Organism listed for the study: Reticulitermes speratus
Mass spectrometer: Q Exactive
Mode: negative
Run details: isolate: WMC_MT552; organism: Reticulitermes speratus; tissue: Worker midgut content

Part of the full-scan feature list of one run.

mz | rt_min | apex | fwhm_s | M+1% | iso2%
382.000 | 58.92 | 1.6e4 | 42 | - | -
242.937 | 58.96 | 4.0e4 | 56 | - | -
504.779 | 58.96 | 2.7e4 | 95 | - | -
521.773 | 58.96 | 2.5e4 | 51 | - | -
320.886 | 58.96 | 2.4e4 | 74 | - | -
446.988 | 58.96 | 2.3e4 | 14 | - | -
555.742 | 58.96 | 1.8e4 | 30 | - | -
227.894 | 58.99 | 3.5e4 | 92 | - | -
471.784 | 58.99 | 2.5e4 | 81 | - | -
323.900 | 58.99 | 1.8e4 | 65 | - | -
391.031 | 59.03 | 3.1e4 | 21 | - | -
309.895 | 59.03 | 3.0e4 | 92 | - | -
551.843 | 59.03 | 2.9e4 | 14 | - | -
535.772 | 59.03 | 2.0e4 | 33 | - | -
300.004 | 59.03 | 1.6e4 | 44 | - | -
303.913 | 59.07 | 3.8e4 | 53 | - | -
481.837 | 59.07 | 3.2e4 | 37 | - | -
382.059 | 59.07 | 3.1e4 | 151 | - | -
503.781 | 59.07 | 3.0e4 | 161 | - | -
544.783 | 59.07 | 2.9e4 | 51 | - | -
657.715 | 59.07 | 2.3e4 | 30 | - | -
533.773 | 59.07 | 1.8e4 | 58 | - | -
744.670 | 59.11 | 3.3e4 | 102 | - | -
346.994 | 59.11 | 2.7e4 | 42 | - | -
430.895 | 59.11 | 2.5e4 | 32 | - | -
427.879 | 59.11 | 2.4e4 | 12 | - | -
484.834 | 59.11 | 2.2e4 | 81 | - | -
341.913 | 59.11 | 1.4e4 | 16 | - | -
396.881 | 59.11 | 1.4e4 | 23 | - | -
397.909 | 59.15 | 2.2e4 | 33 | - | -
434.892 | 59.15 | 1.9e4 | 14 | - | -
333.939 | 59.15 | 1.7e4 | 21 | - | -
646.715 | 59.19 | 2.4e4 | 19 | - | -
229.937 | 59.19 | 2.4e4 | 83 | - | -
399.854 | 59.19 | 2.3e4 | 42 | - | -
353.927 | 59.19 | 2.3e4 | 115 | - | -
346.864 | 59.19 | 1.7e4 | 44 | - | -
368.022 | 59.19 | 1.5e4 | 21 | - | -
239.129 | 59.19 | 1.4e4 | 64 | - | -
554.742 | 59.23 | 2.3e4 | 30 | - | -
226.962 | 59.23 | 2.3e4 | 68 | - | -
243.953 | 59.23 | 2.2e4 | 85 | - | -
310.924 | 59.23 | 1.9e4 | 21 | - | -
326.904 | 59.23 | 1.8e4 | 26 | - | -
470.933 | 59.23 | 1.8e4 | 14 | - | -
588.854 | 59.27 | 3.6e4 | 40 | - | -
662.712 | 59.27 | 2.8e4 | 40 | - | -
553.887 | 59.27 | 2.3e4 | 61 | - | -
395.942 | 59.27 | 2.0e4 | 44 | - | -
637.704 | 59.31 | 3.3e4 | 31 | - | -
290.854 | 59.31 | 3.2e4 | 24 | - | -
473.950 | 59.31 | 3.2e4 | 42 | - | -
551.821 | 59.31 | 2.6e4 | 44 | - | -
504.802 | 59.31 | 2.2e4 | 49 | - | -
416.026 | 59.31 | 2.1e4 | 63 | - | -
413.791 | 59.31 | 2.0e4 | 56 | - | -
488.755 | 59.31 | 1.7e4 | 24 | - | -
344.821 | 59.31 | 1.6e4 | 26 | - | -
395.780 | 59.34 | 4.0e4 | 127 | - | -
371.998 | 59.34 | 3.3e4 | 108 | - | -
497.885 | 59.34 | 2.5e4 | 79 | - | -
525.843 | 59.34 | 2.4e4 | 51 | - | -
490.754 | 59.34 | 2.2e4 | 54 | - | -
380.957 | 59.34 | 1.9e4 | 12 | - | -
671.810 | 59.38 | 3.9e4 | 42 | - | -
677.698 | 59.38 | 2.0e4 | 35 | - | -
391.817 | 59.38 | 1.9e4 | 159 | - | -
471.835 | 59.38 | 1.9e4 | 42 | - | -
476.083 | 59.38 | 1.7e4 | 42 | - | -
283.947 | 59.38 | 1.7e4 | 28 | - | -
309.942 | 59.38 | 1.6e4 | 14 | - | -
551.746 | 59.42 | 3.9e4 | 77 | - | -
356.914 | 59.42 | 3.6e4 | 72 | - | -
621.729 | 59.42 | 3.5e4 | 139 | - | -
551.843 | 59.42 | 2.4e4 | 17 | - | -
401.044 | 59.47 | 2.8e4 | 28 | - | -
547.804 | 59.47 | 2.2e4 | 12 | - | -
274.859 | 59.47 | 1.5e4 | 31 | - | -
289.973 | 59.47 | 1.4e4 | 17 | - | -
